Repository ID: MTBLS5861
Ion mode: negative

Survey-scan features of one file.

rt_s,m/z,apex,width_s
974,1185.041,1.7e4,13
976,1159.027,8.6e4,13
976,1219.048,2.2e4,13
978,312.853,5.2e4,16
978,1222.023,4.0e4,13
979,1133.011,4.1e4,13
979,1196.007,2.4e4,13
979,1228.990,1.3e4,16
979,1193.033,1.2e4,13
984,1189.038,2.1e4,12
984,1164.936,1.7e4,13
986,1163.022,6.6e4,12
986,1226.019,2.5e4,12
986,1141.939,1.1e4,16
987,1114.920,6.0e4,13
991,1151.970,1.6e4,15
992,1125.954,1.6e4,11
994,1193.981,1.4e4,15
996,1167.964,1.6e4,15
1001,1203.053,4.2e4,13
1002,1177.038,1.6e5,13
1002,1240.034,5.5e4,12
1005,312.916,2.0e4,127
1009,1187.058,1.9e4,13
1010,1161.043,3.0e4,13
